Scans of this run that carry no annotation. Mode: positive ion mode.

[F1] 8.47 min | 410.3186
81.0675 : 11; 109.0985 : 14
131.0841 : 9; 149.0816 : 9
149.1328 : 10; 150.0646 : 10
151.0753 : 16; 163.0794 : 11
189.0854 : 8; 193.1122 : 8
218.1313 : 11; 333.9406 : 9
374.1033 : 8; 410.3155 : 100

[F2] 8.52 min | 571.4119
81.0292 : 13; 86.0577 : 7
95.0855 : 6; 100.0872 : 5
115.1099 : 12; 173.1499 : 12
203.1671 : 6; 214.1554 : 8
227.9383 : 5; 231.1958 : 5
275.1068 : 5; 289.2313 : 5
347.2741 : 5; 569.4045 : 100

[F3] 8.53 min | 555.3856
86.0579 : 7; 97.1008 : 8
145.0824 : 5; 175.1240 : 4
185.1155 : 6; 225.0409 : 5
261.1747 : 7; 313.0241 : 4
535.5206 : 6; 552.5168 : 7
553.3558 : 9; 553.4344 : 5
553.8539 : 5; 555.3879 : 100

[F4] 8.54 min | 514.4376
83.0587 : 47; 95.0831 : 59
117.0912 : 44; 120.9433 : 59
278.2790 : 47; 283.2633 : 56
291.2187 : 47; 332.2361 : 56
341.3024 : 47; 403.2453 : 71
464.2190 : 39; 512.4067 : 66
512.5026 : 100; 512.9227 : 44

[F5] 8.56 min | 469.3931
117.0664 : 57; 137.0916 : 30
147.1177 : 54; 183.0660 : 46
285.8182 : 50; 311.1961 : 41
347.2163 : 39; 367.7593 : 29
427.2566 : 43; 454.1488 : 39
466.0264 : 39; 466.3343 : 45
466.5363 : 100; 467.5423 : 55

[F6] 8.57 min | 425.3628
86.0969 : 7; 87.0430 : 12
109.0984 : 14; 115.0732 : 6
124.0801 : 7; 163.1431 : 7
178.9999 : 7; 187.1463 : 6
228.2034 : 5; 239.1577 : 9
325.9806 : 6; 365.3417 : 6
409.3381 : 6; 425.3594 : 100

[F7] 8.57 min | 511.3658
81.0229 : 7; 108.0853 : 8
117.0864 : 11; 166.1300 : 8
177.1154 : 7; 195.1548 : 6
213.1423 : 6; 256.2645 : 10
257.2476 : 10; 435.3624 : 6
452.3723 : 6; 508.5397 : 9
509.3799 : 16; 511.3598 : 100

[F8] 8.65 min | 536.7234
87.0427 : 12; 117.0902 : 27
166.1288 : 8; 175.1303 : 14
186.1254 : 14; 233.1705 : 12
256.2648 : 10; 273.1816 : 9
281.3006 : 9; 282.2798 : 100
283.2834 : 28; 299.3075 : 29
355.0668 : 13; 529.5494 : 11

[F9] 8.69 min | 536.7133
117.0904 : 38; 118.0961 : 12
142.0249 : 21; 175.1325 : 11
186.1223 : 25; 229.2040 : 9
233.1615 : 10; 233.1808 : 12
282.2794 : 100; 283.2866 : 14
339.3266 : 21; 353.2315 : 8
371.1051 : 8; 389.7629 : 12

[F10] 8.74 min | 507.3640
133.0862 : 9; 142.0245 : 9
175.1311 : 7; 223.0951 : 7
256.2604 : 16; 395.1179 : 7
399.1564 : 6; 462.2808 : 5
465.3459 : 8; 504.5152 : 7
505.3412 : 13; 507.3610 : 100

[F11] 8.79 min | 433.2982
98.9836 : 100; 116.9940 : 13
181.9847 : 6; 194.9979 : 5
197.0114 : 13; 199.9989 : 5
200.9855 : 4; 213.0101 : 12
229.0022 : 6; 281.1056 : 6
431.3359 : 11; 433.2980 : 35

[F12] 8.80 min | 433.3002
98.9840 : 100; 116.9939 : 11
178.9999 : 6; 194.9975 : 7
198.9913 : 10; 213.0036 : 17
214.0135 : 5; 214.2204 : 5
214.9910 : 8; 229.0015 : 7
267.1845 : 6; 281.1047 : 8
431.3494 : 8; 433.2974 : 51

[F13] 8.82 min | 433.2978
98.9838 : 100; 116.9957 : 6
164.9837 : 5; 194.9949 : 9
197.0085 : 12; 210.9946 : 6
213.0062 : 16; 229.0011 : 12
247.0127 : 4; 267.1741 : 4
433.2983 : 39

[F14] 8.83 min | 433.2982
98.9833 : 100; 116.9943 : 11
194.9962 : 4; 197.0109 : 9
198.9889 : 5; 213.0050 : 9
215.0101 : 4; 228.9948 : 5
267.1703 : 9; 433.2949 : 32

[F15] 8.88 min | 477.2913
98.9824 : 100; 100.9853 : 7
136.9891 : 4; 177.1640 : 5
253.0444 : 8; 267.1671 : 12
309.1068 : 9; 365.1702 : 13
366.1708 : 10; 421.2474 : 12
423.2572 : 5; 435.3591 : 13
436.3730 : 6; 474.3466 : 4

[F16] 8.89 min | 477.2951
98.9828 : 100; 116.9906 : 10
165.0950 : 6; 186.0715 : 6
221.1516 : 5; 267.1695 : 28
268.1750 : 9; 311.1202 : 6
336.0609 : 5; 340.9264 : 7
421.2387 : 8; 435.3509 : 13
436.3598 : 9; 474.3016 : 6

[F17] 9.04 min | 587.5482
87.0472 : 4; 117.0896 : 4
175.1296 : 6; 176.1296 : 3
206.1388 : 4; 291.2196 : 4
332.1835 : 3; 394.9884 : 4
455.9931 : 3; 547.6038 : 3
558.0171 : 7; 585.3910 : 5
585.4848 : 4; 587.5524 : 100

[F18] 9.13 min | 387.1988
134.0549 : 7; 147.0022 : 8
164.1507 : 7; 225.1071 : 6
243.1202 : 7; 243.2333 : 7
311.3114 : 8; 329.3230 : 6
374.2052 : 8; 385.1778 : 6
385.2548 : 23; 385.2848 : 24
385.3447 : 6; 387.1989 : 100

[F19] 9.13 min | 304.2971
80.0481 : 17; 81.0680 : 9
83.0848 : 6; 100.0146 : 10
103.0369 : 5; 113.0560 : 9
126.0651 : 7; 130.0613 : 4
162.9052 : 7; 173.0967 : 6
183.1631 : 5; 229.0991 : 7
256.2591 : 4; 304.3009 : 100

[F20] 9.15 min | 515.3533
84.0423 : 13; 98.9849 : 14
175.1096 : 6; 176.9625 : 6
190.1593 : 6; 210.8227 : 6
231.9008 : 8; 250.1107 : 8
256.2678 : 10; 371.0645 : 7
411.2520 : 6; 512.4317 : 13
513.3632 : 10; 515.3602 : 100

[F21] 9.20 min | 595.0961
87.0430 : 11; 108.0884 : 13
117.0885 : 65; 118.0910 : 11
157.1213 : 19; 158.9914 : 11
175.1317 : 29; 186.1247 : 43
204.1535 : 11; 233.1707 : 13
291.2174 : 20; 310.3108 : 100
592.6987 : 12; 593.5952 : 38

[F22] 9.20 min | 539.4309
87.0474 : 7; 203.0709 : 7
281.2920 : 25; 282.2795 : 100
283.2782 : 13; 284.2778 : 7
310.3146 : 11; 359.0247 : 7
477.3043 : 7; 479.3221 : 9
490.9081 : 7; 537.2371 : 13
537.5402 : 38; 539.4264 : 67

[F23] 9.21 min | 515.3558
84.0453 : 8; 102.0543 : 7
141.0466 : 8; 157.1537 : 6
162.0301 : 6; 190.8879 : 10
268.7922 : 6; 404.4428 : 7
469.3139 : 6; 473.2714 : 6
512.3682 : 8; 512.5066 : 15
513.3671 : 6; 515.3547 : 100

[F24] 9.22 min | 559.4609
87.0418 : 17; 124.0871 : 22
199.1753 : 21; 227.2021 : 100
228.2047 : 16; 255.2351 : 14
280.2589 : 11; 283.2655 : 14
310.3145 : 12; 371.2383 : 10
515.3181 : 18; 556.3535 : 10
556.5384 : 12; 557.3610 : 10

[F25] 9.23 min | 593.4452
81.0313 : 16; 117.0885 : 50
175.1365 : 16; 186.1261 : 15
215.1469 : 15; 221.1631 : 14
233.1805 : 15; 244.1631 : 16
310.3091 : 100; 310.3449 : 16
311.3147 : 30; 327.3250 : 14
590.3887 : 14; 590.5691 : 21

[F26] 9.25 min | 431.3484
98.9835 : 100; 151.0731 : 10
165.0893 : 21; 167.0692 : 19
168.0719 : 18; 179.0646 : 8
193.0833 : 11; 205.1217 : 7
207.1010 : 14; 208.0795 : 6
221.1170 : 6; 429.2794 : 12
429.3209 : 20; 431.3509 : 19

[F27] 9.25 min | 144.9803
118.0584 : 5; 121.9651 : 100
131.9593 : 25; 144.9780 : 17

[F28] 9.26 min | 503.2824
97.1022 : 8; 119.0885 : 9
158.1078 : 9; 169.0119 : 10
264.2738 : 8; 276.2325 : 8
286.8161 : 14; 340.8509 : 12
350.9929 : 11; 500.4393 : 14
501.0068 : 9; 501.3782 : 15
501.5281 : 8; 503.2858 : 100

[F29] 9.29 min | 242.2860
85.1021 : 13; 105.0679 : 1
126.0655 : 1; 242.2841 : 100

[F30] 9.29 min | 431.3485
85.1001 : 11; 98.9836 : 100
151.0739 : 11; 165.0886 : 16
167.0689 : 8; 191.0815 : 6
201.1240 : 10; 219.1378 : 8
261.1877 : 6; 291.2075 : 6
429.2463 : 7; 429.2829 : 22
429.3674 : 11; 431.3484 : 24

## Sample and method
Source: Homo sapiens
Mass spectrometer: maXis impact HD
Study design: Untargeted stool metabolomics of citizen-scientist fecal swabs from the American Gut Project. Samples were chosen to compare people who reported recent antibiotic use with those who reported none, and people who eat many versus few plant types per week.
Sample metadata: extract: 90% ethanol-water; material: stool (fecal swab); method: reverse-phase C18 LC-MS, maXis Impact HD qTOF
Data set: American Gut Phase 1 - Metabolomics
Tags: human, stool, fecal, metabolome
